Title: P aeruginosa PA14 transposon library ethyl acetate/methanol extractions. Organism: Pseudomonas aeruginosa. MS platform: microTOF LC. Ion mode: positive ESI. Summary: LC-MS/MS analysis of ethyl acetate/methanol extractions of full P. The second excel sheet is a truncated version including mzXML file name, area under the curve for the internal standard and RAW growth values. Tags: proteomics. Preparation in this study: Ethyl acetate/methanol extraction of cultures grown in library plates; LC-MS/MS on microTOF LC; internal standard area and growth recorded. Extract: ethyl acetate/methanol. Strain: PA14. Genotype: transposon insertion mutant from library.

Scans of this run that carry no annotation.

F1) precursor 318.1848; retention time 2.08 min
strong (>30%): 300.1728
medium (5-30%): 70.0669 86.0985 114.0591 120.0860 125.0780 129.1057 130.0697 131.0903 153.0940 154.0157 176.1046 181.1054 196.0780 201.1342 202.1397 209.1315 210.1005 220.0927 222.1019 227.1204 244.1736 254.1300 255.1139 301.1734 302.1732 304.1597
weak (<5%): 211.0994

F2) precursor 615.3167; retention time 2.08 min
strong (>30%): 229.1568 247.1142 369.1704
medium (5-30%): 101.0711 153.1074 167.0800 169.1377 195.0754 208.1183 209.0925 212.0983 213.0859 215.1470 222.1242 227.1072 240.1245 241.0802 244.1441 248.1133 249.1133 258.1100 323.1786 339.1949 364.1740 368.1607 386.1740 479.1884 484.2607

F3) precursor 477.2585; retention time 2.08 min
strong (>30%): 151.0669 157.1000 229.1590
medium (5-30%): 102.0648 112.0802 124.0434 150.0579 168.0648 177.0872 185.0978 185.1672 188.0753 201.1260 205.0682 214.0594 226.1163 230.1665 237.1253 245.0855 248.1243 249.0888 263.0648 292.1094 338.1757 362.1941 376.1916 378.1276 379.1197

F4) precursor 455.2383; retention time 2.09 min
strong (>30%): 215.1411
medium (5-30%): 129.0695 153.1389 167.0815 195.0780 211.1831 213.0947 216.1462 227.1006 245.1175 292.1359 342.1726
weak (<5%): 136.0773 154.1739 173.0964 181.1164 185.0978 191.0854 199.1123 209.0854 225.1137 263.1371 297.1310 307.1461 311.1244 338.1405 347.2374 358.1901

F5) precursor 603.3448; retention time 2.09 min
strong (>30%): 244.1319
medium (5-30%): 136.0780 147.0763 169.1387 197.1308 209.0947 215.1406 233.1359 246.1238 261.1285 407.1963
weak (<5%): 72.0782 170.1339 171.0684 173.1315 199.1117 217.1242 218.1420 227.1030 229.1343 245.1199 272.1671 284.1575 337.3908 389.1836 425.6606 540.3507 556.2903

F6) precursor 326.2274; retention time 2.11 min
strong (>30%): 213.1264
medium (5-30%): 70.0683 72.0836 86.0959 98.0675 116.0729 146.0293 183.1528 185.1670 190.0323 191.0433 214.1296 215.1416 229.1523 276.1765
weak (<5%): 69.0693 71.0650 129.1057 130.0634 169.1377 170.1505 181.1047 185.0545 192.1178 209.1039 226.1190 238.1599 288.1685

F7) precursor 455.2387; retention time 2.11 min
strong (>30%): 215.1409
medium (5-30%): 70.0674 169.1294 195.0755 213.0919 216.1449 245.1144
weak (<5%): 84.0451 91.8757 102.0565 129.0768 167.0816 181.1035 186.1051 196.0871 207.0628 211.1473 225.1138 241.0825 242.1503 272.1462 278.0982 280.1427 293.1178 320.1190 326.1762 343.7072 353.2734

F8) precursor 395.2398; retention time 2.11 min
strong (>30%): 70.0681 110.0722 155.0948 217.1163 249.1013 266.1255 345.1642
medium (5-30%): 94.0449 111.0771 168.0949 181.0961 205.1085 221.1097 225.1329 227.0944 235.1288 240.1300 244.1679 245.1235 248.1279 256.0821 276.1730 296.1738 297.1612 303.1713 318.2135 322.1797 363.1774

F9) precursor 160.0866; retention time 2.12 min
strong (>30%): 117.0601 118.0678 130.0634 145.0559
medium (5-30%): 77.0416 90.0521 91.0528 95.0551 104.0512 105.0679 116.0590 120.0511 131.0685 132.0481 134.0625 140.0465 142.0676 158.0668

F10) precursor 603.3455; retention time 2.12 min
strong (>30%): 244.1304
medium (5-30%): 136.0806 147.0779 169.1358 197.1314 233.1307 245.1345 261.1271 504.2558
weak (<5%): 102.0920 130.0512 198.1312 209.0579 215.1359 218.1209 227.1084 228.1115 279.1367 314.1760 326.1707 343.1874 360.1982 393.1546 404.1369 407.1850 433.2473 457.2560 505.2480

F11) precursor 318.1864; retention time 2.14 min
strong (>30%): 153.1030 227.1210 244.1665 300.1725 301.1742
medium (5-30%): 70.0668 84.0841 113.0743 120.0849 125.0720 129.1039 130.0862 135.0977 147.1137 173.0897 179.0946 181.0984 201.1477 209.1316 213.1325 217.1314 223.1546 226.1633 228.1138 237.1086 245.1579 255.1107 282.1553

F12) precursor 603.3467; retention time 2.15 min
strong (>30%): 244.1316
medium (5-30%): 147.0781 169.1338 197.1306 227.1032 233.1289 245.1344 261.1275 360.1906 407.1983 504.2481
weak (<5%): 70.0670 126.0534 136.0782 140.0720 148.0768 198.1313 234.1304 326.1745 342.1753 361.1976 408.1934 457.2428 505.2434

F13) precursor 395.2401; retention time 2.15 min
strong (>30%): 110.0717 155.0974 217.1219 249.1025 266.1287
medium (5-30%): 70.0687 86.0985 93.0462 161.0876 167.1212 183.1144 191.0818 194.1018 209.0883 210.1190 218.1278 221.1077 233.1455 245.1143 250.0993 267.1256 276.1341 281.0930 314.1707 328.1513 339.1938 346.1499 363.1815

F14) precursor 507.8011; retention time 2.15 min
strong (>30%): 217.1201 314.1720 363.1781 474.2101
medium (5-30%): 70.0673 110.0734 155.0944 182.0976 191.0836 218.1254 227.1249 235.1237 237.1167 246.1235 249.1009 266.1278 286.1476 300.1482 315.1740 318.1580 328.1821 345.1690 346.1527 431.2415 473.2204 476.2590 477.2677 491.2392

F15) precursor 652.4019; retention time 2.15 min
strong (>30%): 314.1730
medium (5-30%): 181.0989 208.1101 209.0919 211.1444 217.1201 218.1225 226.1227 276.1752 315.1721 321.1926 322.1785 339.2049 391.2341 427.2521 436.2620 634.3571
weak (<5%): 183.1503 195.1100 198.1262 213.1262 227.1220 294.1846 296.1634 316.1753 340.2023 419.2249 635.3595

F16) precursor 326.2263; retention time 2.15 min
strong (>30%): 70.0687 116.0746 181.1020 183.1522 190.0354 208.1095 209.1116 213.1293 215.1417 229.1541 322.1788
medium (5-30%): 136.9934 146.0269 147.0486 155.1172 163.0932 164.0701 165.1414 167.1025 172.0514 207.1087 211.1517 217.1235 226.1190 251.1086 271.0957 276.1774 323.1836

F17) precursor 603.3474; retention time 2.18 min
strong (>30%): 244.1333
medium (5-30%): 136.0780 147.0785 169.1351 197.1303 227.1042 233.1319 245.1344 261.1258 360.1911 407.1967 504.2452
weak (<5%): 70.0662 130.0511 170.1399 198.1281 217.1202 246.1301 314.1870 342.1783 408.1968 457.2457 505.2618

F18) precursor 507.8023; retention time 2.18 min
strong (>30%): 217.1217 266.1280 314.1730 328.1865 345.1706 346.1530 363.1802
medium (5-30%): 70.0671 110.0741 155.0922 167.1295 183.1520 191.0822 208.1068 209.0952 218.1245 235.1263 237.1190 315.1788 327.1569 328.6861 337.1934 446.2174 448.2691 473.2284 474.2127 475.2229 491.2390

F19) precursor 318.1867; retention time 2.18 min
strong (>30%): 217.1338 300.1722
medium (5-30%): 70.0659 102.0925 103.0913 116.0693 123.1224 125.0743 126.0778 136.0837 147.1153 153.1056 158.0680 173.1262 181.0999 183.1003 186.0940 194.8040 204.0974 211.0886 226.1535 227.1210 228.1171 244.1693 245.1323 255.1180 282.1627 301.1657

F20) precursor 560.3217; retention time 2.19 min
strong (>30%): 203.1045 217.1210 231.0986
medium (5-30%): 168.0688 185.0908 218.1233 232.1013 245.1147
weak (<5%): 70.0645 86.0979 101.0757 140.0771 141.0704 169.0948 171.1138 198.1274 201.1262 204.1078 211.1429 239.1412 244.1268 286.1597 312.1903 326.1781 328.1568 330.2029 344.1766 368.1901

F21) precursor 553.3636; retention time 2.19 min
strong (>30%): 211.1473 244.1318
medium (5-30%): 147.0779 183.1520 196.0665 212.1063 227.1032 245.1323 310.2174 327.1683
weak (<5%): 70.0634 86.0956 116.0761 167.0801 169.1319 184.1132 193.1440 197.1305 201.1251 213.1182 215.1364 229.1556 292.2077 325.1987 326.1945 392.6874 440.2422 537.3182

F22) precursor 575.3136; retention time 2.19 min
strong (>30%): 217.1362 331.1604 428.2103
medium (5-30%): 86.0948 101.0724 110.0718 120.0833 185.0980 195.1201 198.1274 201.1113 216.1030 218.1440 226.1119 227.1273 234.1122 244.1286 245.1317 246.1239 267.1299 295.1788 313.1545 314.1710 329.1531 332.1611 361.1035 429.2161 476.2633

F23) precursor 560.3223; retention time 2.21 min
strong (>30%): 203.1066 217.1208 231.1011
medium (5-30%): 86.0987 141.0986 169.0984 185.0949 218.1254 232.1008 245.1205 344.1851
weak (<5%): 70.0656 119.0826 140.0769 158.0867 159.0809 168.0627 181.0603 187.0714 199.1120 204.1109 212.1021 244.1442 246.1280 312.9941 316.1934 330.2032 360.1970

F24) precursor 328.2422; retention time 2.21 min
strong (>30%): 183.1528 229.1560
medium (5-30%): 70.0663 71.0700 72.0837 86.0987 100.0277 129.1059 149.0730 166.0602 167.1050 169.1328 180.1069 181.0975 183.0918 185.0714 191.0330 200.0973 208.1178 211.1504 213.1272 214.1404 215.1432 216.1396 230.1586 251.1595 276.1741 322.1831

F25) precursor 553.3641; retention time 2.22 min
strong (>30%): 244.1320
medium (5-30%): 147.0783 183.1508 211.1468 212.1129 227.1022 229.1503 245.1370
weak (<5%): 98.0613 110.0786 115.0895 126.0581 130.0564 148.0863 167.0864 169.1362 184.1468 197.1296 198.1183 201.1192 213.1229 246.1371 310.2183 327.1677 328.2065 343.1950 440.2563 441.2618

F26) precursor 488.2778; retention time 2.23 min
strong (>30%): 217.1355 227.1076 244.1338 245.1313 341.1809
medium (5-30%): 70.0679 86.0987 120.0863 147.0793 152.1470 158.0605 181.0964 197.1368 199.1787 201.1264 218.1457 226.0786 229.1486 233.1247 247.1052 260.0964 261.1291 262.1151 277.1747 279.1353 342.1890 363.7126 419.1900

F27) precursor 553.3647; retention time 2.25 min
strong (>30%): 211.1468 244.1332
medium (5-30%): 147.0802 183.1519 227.1068 245.1354 310.2139
weak (<5%): 70.0687 86.1001 130.0523 148.0801 169.1371 184.1551 197.1292 212.1476 228.1060 229.1568 246.1351 292.2097 325.1896 343.1961 407.2649 440.2476

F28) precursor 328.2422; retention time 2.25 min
strong (>30%): 215.1417 229.1554
medium (5-30%): 70.0669 86.0982 146.0321 183.1490 184.1501 216.1461 230.1574
weak (<5%): 69.0695 72.0808 82.0665 84.0513 98.0615 116.0713 122.0783 129.1088 130.0857 165.1419 169.1293 176.0123 190.0270 195.1161 201.1087 209.0955 231.1656 238.0230 283.1173

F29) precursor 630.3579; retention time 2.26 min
strong (>30%): 244.1324
medium (5-30%): 129.1069 147.0773 240.1367 245.1333 369.1976 387.2022 391.2005
weak (<5%): 120.0853 222.1299 226.1242 227.1069 246.1282 258.1546 268.1422 300.1501 309.1936 310.1999 316.1600 337.1951 359.2182 370.2000 374.1684 392.2041 402.2314 456.2672 467.7209 484.2517

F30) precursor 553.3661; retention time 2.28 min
strong (>30%): 211.1477 244.1340
medium (5-30%): 147.0796 183.1518 227.1053 245.1349 310.2172
weak (<5%): 70.0665 86.0976 130.0541 148.0835 169.1355 184.1571 197.1306 212.1513 226.1216 246.1360 292.2045 343.1994 407.2686 440.2562

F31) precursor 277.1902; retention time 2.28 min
strong (>30%): 70.0650 84.0475 86.0977 147.0777 151.1250 169.1362 183.1542 211.1475 227.1083
medium (5-30%): 98.0640 100.0788 101.0760 102.0523 110.0319 115.0897 130.0535 137.0700 152.1331 153.1368 155.1514 165.1391 170.1453 184.1568 194.1239 197.1277 244.1345 264.2147 265.2139

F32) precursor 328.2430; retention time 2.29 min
strong (>30%): 215.1423
medium (5-30%): 70.0674 181.1052 183.1476 190.0417 216.1415 229.1596 230.1117
weak (<5%): 72.0838 86.0963 91.0591 116.0764 136.0778 139.0969 141.0821 165.1418 169.1331 172.0478 180.1019 182.0500 185.1504 211.0908 217.1359 226.1164 230.1824 235.1113 246.1246 270.1677

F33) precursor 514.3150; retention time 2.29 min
strong (>30%): 155.0829 197.1306 284.1277 415.2195
medium (5-30%): 70.0688 102.0587 127.0871 159.0784 169.1364 187.0757 229.1583 243.1371 254.1545 256.1311 261.1484 285.1360 300.1561 302.1389 318.1656 383.1931 397.2111 401.2166 416.2242
weak (<5%): 198.1283 320.1731 355.1928 369.2215 477.1829

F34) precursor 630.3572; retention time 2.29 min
strong (>30%): 244.1310
medium (5-30%): 129.1057 147.0770 240.1399 245.1308 369.1895 387.2061 391.1990
weak (<5%): 84.0764 139.0874 174.1315 195.1071 222.1275 227.1028 228.1080 231.1504 241.1391 255.1046 293.2116 304.1673 309.1907 314.1622 359.2092 392.2030 415.1860 420.1568 484.2536 613.3053

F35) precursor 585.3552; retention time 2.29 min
strong (>30%): 183.1519 211.1473 226.1235 244.1313 355.1628 357.1769 472.2400
medium (5-30%): 70.0673 86.0988 115.0900 167.0805 198.1277 227.1307 228.1331 229.1181 258.1124 321.2059 339.2042 356.1686 375.1848 423.2982 440.2551 441.2641 455.2188 456.2334 468.2483 473.2332 486.2499

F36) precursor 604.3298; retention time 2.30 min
strong (>30%): 169.1375 197.1306 227.1047 233.1300 261.1269 326.1735 360.1975 489.2370
medium (5-30%): 70.0657 116.0732 136.0800 198.1377 217.1283 228.1129 229.1255 244.1325 245.1152 262.1321 298.1783 327.1801 342.1884 344.1847 361.1978 441.2354 442.2325 461.2403 490.2394 507.2418

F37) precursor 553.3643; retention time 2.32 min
strong (>30%): 211.1462 244.1326
medium (5-30%): 147.0788 183.1496 227.1042 245.1332
weak (<5%): 70.0665 86.0985 116.0692 130.0555 148.0789 169.1355 184.1568 197.1321 212.1467 229.1543 230.1233 241.1496 246.1343 282.2161 292.2091 293.1998 310.2132 325.1824 343.1972 407.2620 440.2485 441.2580

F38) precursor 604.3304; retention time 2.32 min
strong (>30%): 136.0776 169.1359 197.1297 227.1052 233.1297 261.1253 326.1713 360.1905 489.2341
medium (5-30%): 116.0734 198.1321 201.1261 228.1085 229.1213 234.1307 245.1176 262.1284 293.1146 298.1805 327.1750 342.1833 344.1827 361.1926 423.2194 441.2342 442.2364 461.2375 490.2368

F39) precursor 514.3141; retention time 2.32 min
strong (>30%): 155.0824 284.1245 415.2168
medium (5-30%): 141.0685 156.0818 159.0790 169.1360 187.0763 197.1301 198.1385 211.1439 226.1255 227.1079 229.1519 243.1376 256.1253 285.1353 300.1603 302.1371 318.1652 355.1979 369.2101 383.1884 397.2096 398.2060 416.2137
weak (<5%): 127.0931 385.2079

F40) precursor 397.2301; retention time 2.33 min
strong (>30%): 229.1574
medium (5-30%): 70.0685 110.0712 155.0917 173.1316 183.0804 183.1471 217.1199 230.1540 266.1223
weak (<5%): 59.9331 86.0985 120.0860 134.0847 167.0800 185.1588 189.0907 198.1273 202.1306 228.1651 243.1431 249.0926 268.1548 281.1250 284.1360 291.1299 313.1627 334.1790

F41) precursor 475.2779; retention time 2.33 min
strong (>30%): 169.1328 197.1299 233.1326 261.1264 279.1376
medium (5-30%): 70.0648 111.1308 116.0701 136.0796 148.0783 184.1279 198.1362 208.1189 211.1458 215.1190 229.1268 234.1360 236.1085 237.1281 262.1271 270.0996 292.1312 346.1457 360.1954 370.1872 376.1793 465.2000 469.1953

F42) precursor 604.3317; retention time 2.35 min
strong (>30%): 136.0774 169.1359 197.1319 227.1059 233.1310 261.1271 326.1737 360.1943 489.2357
medium (5-30%): 70.0679 116.0752 201.1313 228.1041 229.1255 234.1318 244.1059 245.1154 246.1170 262.1283 315.1722 327.1738 342.1806 361.1986 423.2214 441.2349 442.2330 461.2445 490.2330

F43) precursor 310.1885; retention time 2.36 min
strong (>30%): 84.0831 104.0578 147.1146 217.1367 226.1583 244.1694
medium (5-30%): 70.0634 91.0468 112.0938 116.0693 120.0866 122.0991 123.0941 129.1036 130.0956 136.0700 154.0791 158.1004 170.1008 190.1353 210.0915 218.1361 232.1006 246.1341 249.1029 272.2095 300.1786 301.1661

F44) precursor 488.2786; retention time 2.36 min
strong (>30%): 217.1375 244.1310 245.1302 341.1829
medium (5-30%): 70.0669 98.0676 120.0827 126.0562 130.0518 136.0757 143.1257 147.0814 187.1065 189.1435 195.1093 201.0630 201.1473 211.1471 213.1245 215.1321 218.1432 226.1219 227.1078 233.1258 279.1432 323.1709 342.1840 362.2309

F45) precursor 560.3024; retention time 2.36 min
strong (>30%): 169.0984 245.1172
medium (5-30%): 141.1036 217.1360 227.1084 246.1183 298.1561 316.1703 392.1823
weak (<5%): 70.0652 103.0590 120.0859 142.1080 148.0612 170.1024 218.1406 247.1214 248.8728 270.1613 288.1730 317.1718 360.1867 361.2005 393.1842 413.2215 415.7646 432.8979 490.2256

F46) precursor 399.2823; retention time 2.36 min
strong (>30%): 229.1558
medium (5-30%): 70.0657 72.0716 83.0566 108.0550 128.0867 129.1058 143.1213 169.0633 183.1460 184.1107 211.1460 215.1379 222.1022 225.0948 230.1643 234.1247 269.1579 289.0133 309.0595
weak (<5%): 156.0873 176.0795 212.1474 220.0646 228.1749 270.1523 392.2203 396.1178

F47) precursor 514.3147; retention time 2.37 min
strong (>30%): 155.0865 187.0775 229.1565 284.1233 415.2168
medium (5-30%): 86.1045 110.0718 159.0820 192.0932 197.1298 201.1172 216.1394 230.1620 243.1306 261.1458 266.1132 285.1287 299.1784 300.0983 301.1661 302.1442 309.1604 319.1696 325.1758 355.1987 357.2020 416.2229 428.2115

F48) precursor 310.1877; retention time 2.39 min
strong (>30%): 147.1140 217.1375 226.1561 244.1694
medium (5-30%): 70.0673 84.0856 104.0549 120.0837 129.1061 130.0813 130.1365 131.0799 135.1011 152.0735 153.1079 168.1285 176.0798 177.0369 181.0967 189.0387 209.1277 218.1376 219.1082 222.1406 245.1664 281.1647 294.1838 300.1767

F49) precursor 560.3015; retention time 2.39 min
strong (>30%): 169.0991 245.1168
medium (5-30%): 141.1043 217.1356 246.1189 316.1664 392.1841
weak (<5%): 70.0678 120.0813 126.0537 142.1098 170.0974 218.1341 227.1075 247.1182 263.1373 288.1642 298.1552 317.1765 360.1915 393.1855 413.2254 489.2289

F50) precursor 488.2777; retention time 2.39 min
strong (>30%): 217.1384 244.1319 341.1842
medium (5-30%): 70.0675 120.0854 126.0857 130.0526 136.0778 147.0764 184.1631 211.1486 233.1311 245.1269 246.1395 279.1357 342.1867
weak (<5%): 150.1022 163.1168 183.1481 202.1279 212.1537 226.1101 227.1017 261.1210 307.3482 363.1931 375.1879 410.1442

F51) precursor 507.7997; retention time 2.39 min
strong (>30%): 155.0945 217.1180 266.1257 314.1776 363.1803
medium (5-30%): 70.0689 153.1046 181.0967 183.1497 191.0892 201.1086 208.1115 209.1172 223.1132 235.1240 237.1276 245.1272 263.1404 283.1064 291.1960 310.1705 336.1638 345.1629 346.1596 362.1831 392.1626 443.2297 474.2083
